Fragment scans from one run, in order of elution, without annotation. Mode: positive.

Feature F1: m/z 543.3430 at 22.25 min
m/e: 439.2795,467.4269,482.3883,483.3517,485.3324,507.5527,508.4270,511.4742,525.4166,526.4066
INTENSITY: 12,12,9,27,17,15,20,12,100,37

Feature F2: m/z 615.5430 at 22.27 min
m/e: 140.0329,364.3175,460.4572,476.4424,477.4622,502.5144,503.4625,504.4928,597.4661,598.5681
INTENSITY: 2,4,7,35,2,10,100,5,3,4

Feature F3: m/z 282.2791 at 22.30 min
m/e: 95.1062,123.0872,135.1426,137.0985,177.0873,247.2452,252.3193,253.3158,265.2487,266.1610
INTENSITY: 10,11,9,12,8,31,30,20,100,9

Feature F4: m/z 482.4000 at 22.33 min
m/e: 133.0856,151.0955,177.1118,195.1224,221.1376,239.1482,283.1747,339.2892,341.2907,482.4072
INTENSITY: 84,2,30,9,3,7,100,2,10,2

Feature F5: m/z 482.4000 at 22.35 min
m/e: 283.1673,340.2948,341.2917,422.4076,423.3275,424.4430,437.4354,447.4775,464.2890,465.3746
INTENSITY: 47,1,11,1,1,1,1,1,19,100

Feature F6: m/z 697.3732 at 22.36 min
m/e: 117.9629,369.1819,377.0936,433.1548,577.5200,583.2558,599.5098,611.3255,639.3192,697.3656
INTENSITY: 5,37,4,11,10,17,5,53,100,41

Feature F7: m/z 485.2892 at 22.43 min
m/e: 133.0239,147.0272,169.0168,187.0018,333.1347,335.1508,351.1703,466.5169,467.3754,468.3490
INTENSITY: 100,11,15,8,14,8,50,6,26,6

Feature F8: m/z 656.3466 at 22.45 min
m/e: 357.2949,457.3019,520.2952,541.5249,597.5546,598.5340,600.4425,621.3847,638.3830,639.4595
INTENSITY: 6,8,7,8,5,10,16,5,20,100

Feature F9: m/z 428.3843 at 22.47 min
m/e: 269.2037,270.1891,285.1221,316.3052,318.9080,341.0668,343.2465,372.1919,410.4165,411.3631
INTENSITY: 22,35,80,17,70,77,18,28,73,100

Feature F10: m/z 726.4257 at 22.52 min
m/e: 146.9810,369.1823,542.4901,543.4935,605.5536,606.5521,611.3243,639.3200,666.4825,667.4838
INTENSITY: 22,50,90,48,21,18,52,100,44,17

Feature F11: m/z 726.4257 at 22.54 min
m/e: 364.3601,605.6523,627.6750,628.7468,639.4026,666.5793,667.5715,668.5552,708.5791,709.6414
INTENSITY: 3,3,11,4,100,20,15,3,7,3

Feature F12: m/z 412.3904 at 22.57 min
m/e: 269.0718,307.2589,317.1607,321.1750,322.2086,335.1514,352.3106,374.3435,394.3327,395.2544
INTENSITY: 16,24,16,37,10,63,16,22,52,100

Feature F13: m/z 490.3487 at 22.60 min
m/e: 263.2423,351.4224,352.3213,370.2142,432.3989,434.2683,455.4292,458.3016,472.5331,473.3963
INTENSITY: 14,35,82,17,17,18,15,17,100,69

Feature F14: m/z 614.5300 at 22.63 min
m/e: 140.0798,415.2533,460.4619,475.4328,476.4401,501.5828,502.4711,503.4425,597.4997,599.5419
INTENSITY: 4,3,14,24,21,9,100,58,4,3

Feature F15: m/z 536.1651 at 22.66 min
m/e: 149.0445,167.0549,221.0839,223.0630,281.0504,299.0610,341.0170,344.9756,359.0276,415.0356
INTENSITY: 47,16,10,10,53,100,8,21,16,43

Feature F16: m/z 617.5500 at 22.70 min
m/e: 462.4955,476.4700,477.4195,478.4344,503.5201,504.5062,505.4302,561.1764,599.4640,600.3660
INTENSITY: 8,4,25,40,14,63,100,13,9,4

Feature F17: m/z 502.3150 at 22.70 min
m/e: 120.9659,133.0859,140.1430,145.9975,164.0078,339.2886,390.2959,441.2367,443.2528,459.2472
INTENSITY: 5,2,6,2,5,13,3,13,4,100

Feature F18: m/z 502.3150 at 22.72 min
m/e: 262.1468,389.3695,390.3446,441.2604,442.3130,443.3755,459.2638,460.2783,484.3391,485.3356
INTENSITY: 5,10,13,100,5,9,95,6,40,80

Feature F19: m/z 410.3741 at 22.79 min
m/e: 307.2405,350.3311,352.3305,354.3634,369.0963,374.1811,375.1961,392.2315,393.2437,410.3726
INTENSITY: 6,12,92,7,22,77,9,100,35,17

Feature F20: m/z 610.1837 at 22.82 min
m/e: 149.0445,221.0838,239.0943,281.0503,285.0089,299.0609,344.9757,355.0692,400.9837,418.9942
INTENSITY: 45,47,32,28,100,46,17,77,24,20

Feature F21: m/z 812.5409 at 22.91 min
m/e: 207.9576,605.6328,606.3821,627.5982,645.6549,714.6420,725.5795,726.2977,794.5276,795.7236
INTENSITY: 87,84,4,54,7,44,100,5,6,5

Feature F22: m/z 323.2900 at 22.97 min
m/e: 123.0455,151.1512,165.1215,205.2227,219.1287,245.2676,265.3127,287.3319,295.2834,305.2828
INTENSITY: 15,12,10,7,10,18,42,21,7,100

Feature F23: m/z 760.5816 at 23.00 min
m/e: 184.0091,281.0305,329.2638,353.2433,504.1271,505.1582,547.3619,575.5239,742.5918,743.5938
INTENSITY: 78,4,5,3,3,7,11,10,8,100

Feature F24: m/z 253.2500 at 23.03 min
m/e: 95.0932,97.1070,109.1232,123.0599,137.0968,151.1668,197.1801,207.2263,217.2064,235.2074
INTENSITY: 14,12,16,17,14,14,15,18,22,100

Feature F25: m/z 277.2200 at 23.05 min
m/e: 111.1287,135.0851,137.1043,146.1288,149.1264,151.1095,165.1314,193.1122,203.2007,259.2667
INTENSITY: 11,11,8,8,9,9,18,9,100,55

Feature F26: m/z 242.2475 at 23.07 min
m/e: 126.1355,137.1640,182.2191,183.2374,197.2044,199.1961,200.1436,224.1586,225.1689,239.1746
INTENSITY: 6,7,31,15,9,6,17,100,39,9

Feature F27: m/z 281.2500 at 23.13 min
m/e: 151.1086,165.1239,179.1490,183.1225,197.1706,207.1591,235.2302,245.2094,263.2287,264.1750
INTENSITY: 8,9,8,8,10,18,42,25,100,9

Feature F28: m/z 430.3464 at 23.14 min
m/e: 310.2845,311.2947,318.8966,320.9604,341.0813,342.0869,372.3806,374.3214,412.2886,413.2072
INTENSITY: 25,72,42,53,19,53,13,19,100,79

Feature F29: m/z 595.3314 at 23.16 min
m/e: 510.2583,535.5312,537.4893,539.3263,559.3279,563.2972,576.6746,577.4364,578.3400,586.8198
INTENSITY: 17,25,27,12,13,12,14,100,57,28

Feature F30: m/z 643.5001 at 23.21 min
m/e: 378.3562,445.3623,475.4155,489.5383,501.5084,531.4372,557.4574,613.6105,625.4845,626.4498
INTENSITY: 5,13,4,4,4,100,19,4,7,3

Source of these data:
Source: Homo sapiens
Mass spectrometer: LTQ Orbitrap Velos
Preparation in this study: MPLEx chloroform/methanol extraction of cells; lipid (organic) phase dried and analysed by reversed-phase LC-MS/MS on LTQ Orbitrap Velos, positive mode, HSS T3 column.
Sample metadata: time: 48 h; treatment: mock infection; extract: MPLEx chloroform/methanol, lipid phase; material: primary human airway epithelial cells; method: lipidomics, positive mode, LC-MS/MS, LTQ Orbitrap Velos
Study: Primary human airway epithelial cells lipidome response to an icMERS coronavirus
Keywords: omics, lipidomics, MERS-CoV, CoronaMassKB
